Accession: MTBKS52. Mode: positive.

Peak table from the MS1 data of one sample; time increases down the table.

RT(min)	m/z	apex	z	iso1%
11.65	128.960	2.3e1	-	-
11.65	412.217	4.1e0	-	-
11.66	353.285	2.7e1	-	-
11.67	140.998	1.7e1	-	-
11.67	117.966	1.2e1	-	-
11.67	114.021	8.1e0	-	-
11.67	598.318	7.1e0	-	-
11.69	279.245	3.9e1	-	-
11.69	184.993	3.2e1	-	-
11.69	101.078	1.0e1	-	-
11.69	579.300	2.9e1	-	-
11.69	143.968	2.6e1	-	-
11.69	100.016	1.4e1	-	-
11.70	279.240	3.7e1	-	-
11.70	113.021	1.6e1	-	-
11.70	243.897	1.1e1	-	-
11.70	490.269	7.1e0	-	-
11.70	100.957	5.1e0	-	-
11.71	597.302	1.8e1	-	-
11.71	109.025	4.8e0	-	-
11.72	159.969	9.1e0	-	-
11.72	598.295	4.1e0	-	-
11.73	141.003	1.6e1	-	-
11.73	165.990	1.1e1	-	-
11.73	102.510	5.1e0	-	-
11.74	115.971	3.0e1	-	-
11.74	149.026	5.3e0	-	-
11.74	130.010	5.1e0	-	-
11.75	125.972	1.2e1	-	-
11.76	101.010	6.1e0	-	-
11.77	145.960	1.7e1	-	-
11.78	496.347	1.7e1	-	-
11.78	241.887	1.7e1	-	-
11.78	101.508	7.1e0	-	-
11.78	149.956	6.1e0	-	-
11.80	159.974	1.2e1	-	-
11.80	125.967	5.1e0	-	-
11.80	115.967	2.7e1	-	-
11.80	154.998	2.1e1	-	-
11.81	141.004	2.0e1	-	-
11.82	130.969	1.4e1	-	-
11.82	542.436	6.1e0	-	-
11.82	100.962	5.1e0	-	-
11.85	111.524	3.2e1	-	-
11.85	182.192	5.1e0	-	-
11.86	128.957	2.5e1	-	-
11.86	503.339	5.1e0	-	-
11.86	110.528	4.1e0	-	-
11.86	127.975	4.1e0	-	-
11.87	279.241	2.9e1	-	-
11.87	112.521	2.1e1	-	-
11.88	335.269	3.6e1	-	-
11.88	107.071	6.1e0	-	-
11.89	158.966	3.4e1	-	-
11.89	128.960	2.1e1	-	-
11.89	284.929	4.1e0	-	-
11.90	117.961	1.1e1	-	-
11.91	533.381	1.3e1	-	-
11.91	101.071	9.1e0	-	-
11.91	184.994	3.2e1	-	-
11.91	130.019	7.1e0	-	-
11.92	158.970	3.9e1	-	-
11.92	498.406	2.3e1	1	22
11.92	512.405	8.0e0	-	-
11.93	352.315	1.4e1	-	-
11.93	156.990	1.1e1	-	-
11.93	313.905	6.1e0	-	-
11.94	424.372	3.9e1	-	-
11.94	291.264	2.8e1	-	-
11.94	201.014	1.6e1	-	-
11.94	433.238	1.4e1	-	-
11.94	446.309	1.0e1	-	-
11.95	291.260	2.7e1	-	-
11.95	145.958	1.7e1	-	-
11.95	242.888	6.1e0	-	-
11.96	145.961	1.8e1	-	-
11.96	485.414	1.4e1	-	-
11.96	112.969	1.1e1	-	-
11.97	423.349	2.7e1	-	-
11.97	140.958	1.1e1	-	-
11.97	102.512	6.1e0	-	-
11.98	336.307	4.6e1	-	-
11.98	100.513	4.3e1	-	-
11.98	425.362	1.1e1	-	-
11.98	144.987	6.2e0	-	-
11.98	101.505	6.1e0	-	-
11.99	396.343	4.4e1	-	-
11.99	415.306	3.0e1	-	-
11.99	114.969	4.1e0	-	-
12.00	410.362	4.5e1	-	-
12.00	380.343	4.4e1	-	-
12.00	138.978	1.0e1	-	-
12.00	124.959	7.5e0	-	-
12.00	176.964	5.5e0	-	-
12.00	460.359	5.1e0	-	-
12.01	139.995	4.5e1	-	-
12.01	102.097	1.3e1	-	-
12.01	349.303	1.2e1	-	-
12.01	110.520	6.1e0	-	-
12.02	352.315	1.2e1	-	-
12.02	114.019	9.1e0	-	-
12.02	445.322	4.1e1	-	-
12.02	410.357	3.9e1	-	-
12.02	113.021	2.2e1	-	-
12.02	151.104	4.1e0	-	-
12.03	313.240	2.1e1	-	-
12.03	112.524	1.9e1	-	-
12.03	137.967	1.1e1	-	-
12.03	158.011	1.0e1	-	-
12.03	305.285	5.7e0	-	-
12.04	484.404	3.3e1	-	-
12.04	142.990	1.8e1	-	-
12.04	101.014	8.1e0	-	-
12.04	147.962	5.1e0	-	-
12.06	143.965	3.1e1	-	-
12.06	291.264	2.2e1	-	-
12.06	117.964	1.2e1	-	-
12.07	184.986	2.8e1	-	-
12.07	100.016	1.2e1	-	-
12.08	111.520	2.9e1	-	-
12.08	115.971	2.8e1	-	-
12.08	101.975	4.1e0	-	-
12.08	130.968	1.2e1	-	-
12.08	397.334	1.0e1	-	-
12.09	393.331	1.4e1	-	-
12.10	143.969	3.5e1	-	-
12.10	182.978	3.0e1	-	-
12.11	277.184	1.6e1	-	-
12.11	577.415	8.1e0	-	-
12.11	161.103	7.1e0	-	-
12.12	542.453	8.8e0	-	-
12.13	110.023	3.9e1	-	-
12.13	313.243	2.3e1	-	-
12.13	223.994	1.3e1	-	-
12.13	155.016	1.2e1	-	-
12.13	108.965	5.1e0	-	-
12.14	102.130	1.0e1	-	-
12.14	416.320	8.1e0	-	-
12.15	112.519	1.5e1	-	-
12.16	410.353	3.8e1	-	-
12.16	467.380	1.2e1	-	-
12.16	112.966	9.1e0	-	-
12.16	100.965	5.1e0	-	-
12.17	380.342	3.9e1	-	-
12.17	145.962	2.1e1	-	-
12.17	459.336	1.2e1	-	-
12.17	101.512	8.1e0	-	-
12.17	411.365	8.1e0	-	-
12.18	158.968	2.9e1	-	-
12.18	468.404	1.2e1	-	-
12.18	110.528	5.1e0	-	-
12.19	258.897	6.4e0	-	-
12.19	357.276	3.5e1	-	-
12.19	350.330	1.0e1	-	-
12.19	100.965	5.1e0	-	-
12.19	493.327	5.1e0	-	-
12.20	100.514	4.6e1	-	-
12.20	184.991	4.2e1	-	-
12.20	141.003	2.3e1	-	-
12.20	165.993	1.5e1	-	-
12.20	449.296	1.0e1	-	-
12.20	156.993	1.0e1	-	-
12.21	366.335	3.0e1	-	-
12.21	327.258	1.3e1	-	-
12.22	130.971	1.6e1	-	-
12.22	159.974	6.6e0	-	-
12.23	113.968	3.8e1	-	-
12.24	115.973	2.3e1	-	-
12.24	101.073	1.1e1	-	-
12.24	113.019	2.0e1	-	-
12.24	241.891	1.9e1	-	-
12.25	144.986	9.1e0	-	-
12.25	113.522	6.1e0	-	-
12.26	149.959	8.1e0	-	-
12.26	166.981	5.1e0	-	-
12.27	164.001	6.1e0	-	-
12.28	186.977	3.3e1	-	-
12.28	111.984	9.1e0	-	-
12.28	114.020	7.1e0	-	-
12.29	143.970	2.9e1	-	-
12.29	115.968	2.4e1	-	-
12.29	327.267	9.1e0	-	-
12.29	394.361	8.1e0	-	-
12.29	110.528	5.1e0	-	-
12.30	600.482	6.1e0	-	-
12.30	145.958	1.9e1	-	-
12.30	393.326	9.1e0	-	-
12.30	101.511	7.8e0	-	-
12.30	160.995	5.1e0	-	-
12.31	113.023	1.6e1	-	-
12.31	125.966	9.1e0	-	-
12.32	102.037	7.1e0	-	-
12.33	130.968	1.0e1	-	-
12.33	142.965	8.1e0	-	-
12.34	143.966	3.7e1	-	-
12.34	115.971	2.4e1	-	-
12.34	480.295	4.1e0	-	-
12.35	165.994	1.5e1	-	-
12.35	161.981	5.1e0	-	-
12.35	561.388	4.1e0	-	-
12.35	186.986	3.1e1	-	-
12.35	102.093	1.1e1	-	-
12.36	113.016	2.2e1	-	-
12.37	115.968	2.7e1	-	-
12.37	117.966	1.1e1	-	-
12.37	410.351	6.1e0	-	-
12.37	196.000	5.1e0	-	-
12.37	110.533	4.8e0	-	-
12.38	184.991	3.9e1	-	-
12.38	523.373	1.3e1	-	-
12.39	145.963	2.1e1	-	-
12.39	101.014	1.0e1	-	-
12.40	142.995	1.3e1	-	-
12.40	286.918	5.1e0	-	-
12.41	366.313	4.1e0	-	-
12.42	100.015	1.4e1	-	-
12.42	114.020	6.6e0	-	-
12.42	146.985	5.1e0	-	-
12.43	335.278	1.2e1	-	-
12.44	128.962	2.3e1	-	-
12.45	115.973	3.0e1	-	-
12.45	145.960	2.0e1	-	-
12.46	165.991	2.0e1	-	-
12.46	130.974	1.6e1	-	-
12.47	110.526	9.1e0	-	-
12.47	108.969	6.3e0	-	-
12.48	154.978	1.9e1	-	-
12.48	293.891	4.1e0	-	-
12.49	110.023	3.1e1	-	-
12.49	141.001	3.0e1	-	-
12.49	102.135	5.1e0	-	-
12.50	301.158	1.0e1	-	-
12.50	101.074	9.1e0	-	-
12.50	140.956	8.9e0	-	-
12.50	126.973	6.1e0	-	-
12.50	109.025	5.1e0	-	-
12.51	201.010	2.0e1	-	-
12.51	100.012	1.6e1	-	-
12.51	286.914	6.1e0	-	-
12.51	495.398	5.1e0	-	-
12.52	279.163	1.1e1	-	-
12.52	125.978	1.0e1	-	-
12.53	114.018	8.1e0	-	-
12.53	102.130	4.1e0	-	-
12.54	144.986	1.5e1	-	-
12.54	159.972	1.1e1	-	-
12.54	245.896	9.1e0	-	-
12.54	183.970	8.1e0	-	-
12.54	101.507	5.1e0	-	-
12.54	102.511	4.1e0	-	-
12.55	512.421	2.2e1	-	-
12.55	223.994	1.8e1	-	-
12.55	182.203	4.1e0	-	-
12.57	142.993	1.7e1	-	-
12.57	113.522	4.1e0	-	-
12.57	101.967	4.1e0	-	-
12.58	184.993	4.5e1	-	-
12.58	145.964	1.8e1	-	-
12.58	279.171	1.3e1	-	-
12.58	117.964	1.2e1	-	-
12.58	201.018	1.2e1	-	-
12.59	429.332	1.3e1	-	-
12.60	113.969	3.9e1	-	-
12.60	522.369	1.8e1	-	-
12.60	424.371	1.1e1	-	-
12.60	313.921	1.1e1	-	-
12.60	102.092	8.0e0	-	-
12.60	111.981	6.9e0	-	-
12.61	100.959	9.1e0	-	-
12.62	114.015	6.4e0	-	-
12.64	110.527	9.1e0	-	-
12.65	143.966	4.1e1	-	-
12.65	115.969	2.2e1	-	-
12.65	110.520	6.1e0	-	-
12.66	125.971	1.2e1	-	-
12.66	286.905	5.1e0	-	-
12.66	153.088	4.1e0	-	-
12.67	130.008	5.1e0	-	-
12.67	101.973	4.1e0	-	-
12.68	429.328	2.5e1	-	-
12.68	128.953	1.4e1	-	-
12.68	258.921	7.1e0	-	-
12.68	565.203	6.1e0	-	-
12.68	109.972	4.1e0	-	-
12.68	101.513	9.1e0	-	-
12.68	179.000	8.7e0	-	-
12.69	114.020	5.1e0	-	-
12.70	337.284	4.2e1	-	-
12.70	165.995	2.1e1	-	-
12.70	509.301	2.0e1	-	-
12.70	236.955	5.1e0	-	-
12.71	223.999	1.8e1	-	-
12.71	101.071	1.2e1	-	-
12.71	407.347	1.1e1	-	-
12.72	468.405	1.8e1	-	-
12.72	101.075	1.2e1	-	-
12.72	107.076	6.1e0	-	-
12.72	149.994	4.5e0	-	-
12.73	424.378	1.4e1	-	-
12.75	182.975	3.8e1	-	-
12.75	100.017	1.8e1	-	-
12.75	407.339	1.5e1	-	-
12.75	110.523	8.1e0	-	-
12.77	102.134	1.1e1	-	-
12.78	313.925	8.1e0	-	-
12.79	429.330	2.7e1	-	-
12.79	154.973	2.1e1	-	-
12.79	143.963	4.1e1	-	-
12.79	113.020	2.8e1	-	-
12.79	161.980	5.1e0	-	-
12.80	114.978	7.2e0	-	-
12.81	473.357	1.7e1	-	-
12.81	153.956	6.1e0	-	-
12.82	195.995	8.0e0	-	-
12.83	243.893	2.1e1	-	-
12.83	124.968	8.1e0	-	-
12.84	101.507	1.0e1	-	-
12.84	125.969	8.7e0	-	-
12.84	260.904	6.1e0	-	-
12.85	142.996	1.6e1	-	-
12.85	145.958	1.2e1	-	-
12.86	101.967	8.1e0	-	-
12.87	241.898	2.4e1	-	-
12.87	114.022	1.2e1	-	-
12.88	113.970	3.4e1	-	-
12.89	114.017	4.5e0	-	-
12.90	141.000	3.5e1	-	-
12.90	115.972	3.0e1	-	-
12.90	565.234	4.1e0	-	-
12.90	158.002	5.1e0	-	-
12.91	100.015	2.0e1	-	-
12.91	153.967	1.1e1	-	-
12.91	108.963	6.1e0	-	-
12.92	364.338	5.1e0	-	-
12.92	130.014	4.1e0	-	-
12.93	241.892	2.8e1	-	-
12.93	165.993	2.0e1	-	-
12.94	102.094	1.1e1	-	-
12.94	149.030	9.1e0	-	-
12.94	394.355	9.1e0	-	-
12.94	213.890	5.1e0	-	-
12.94	510.311	5.1e0	-	-
12.94	489.255	4.1e0	-	-
12.95	112.968	8.6e0	-	-
12.95	127.967	6.1e0	-	-
12.95	363.321	1.1e1	-	-
12.95	126.970	5.1e0	-	-
12.96	363.332	1.6e1	-	-
12.96	101.511	9.7e0	-	-
12.96	306.893	5.1e0	-	-
12.97	145.963	2.3e1	-	-
12.97	509.291	1.2e1	-	-
12.97	224.999	5.1e0	-	-
12.98	109.521	6.0e0	-	-
12.98	389.822	5.1e0	-	-
12.99	102.035	4.1e0	-	-
13.00	337.288	4.1e1	-	-
13.00	101.075	2.0e1	-	-
13.00	114.024	8.1e0	-	-
13.00	159.980	5.1e0	-	-
13.00	187.984	4.6e0	-	-
13.01	512.473	4.1e0	-	-
13.02	338.290	1.3e1	-	-
13.02	111.973	7.1e0	-	-
13.02	100.966	6.1e0	-	-
13.02	108.023	5.1e0	-	-
13.04	149.025	5.8e0	-	-
13.05	245.893	1.2e1	-	-
13.06	115.970	3.7e1	-	-
13.06	125.971	1.3e1	-	-
13.06	114.021	8.1e0	-	-
13.06	337.283	3.5e1	-	-
13.06	101.013	1.1e1	-	-
13.06	364.352	8.1e0	-	-
13.06	415.827	6.1e0	-	-
13.06	109.021	4.1e0	-	-
13.06	109.526	4.1e0	-	-
13.07	128.960	8.5e0	-	-
13.07	274.879	6.1e0	-	-
13.08	182.977	3.5e1	-	-
13.08	110.022	3.0e1	-	-
13.08	159.974	6.1e0	-	-
13.09	137.971	1.7e1	-	-
13.09	166.994	5.1e0	-	-
13.10	142.995	2.0e1	-	-
13.11	141.001	3.7e1	-	-
13.11	110.519	7.1e0	-	-
13.11	468.384	5.6e0	-	-
13.11	113.520	4.1e0	-	-
13.12	154.973	1.7e1	-	-
13.12	313.917	1.0e1	-	-
13.13	186.986	2.7e1	-	-
13.14	286.911	1.1e1	-	-
13.14	575.417	6.1e0	-	-
13.15	156.998	1.1e1	-	-
13.16	113.020	2.9e1	-	-
13.17	301.148	5.1e0	-	-
13.17	241.895	2.4e1	-	-
13.17	108.965	9.1e0	-	-
13.18	113.969	2.9e1	-	-
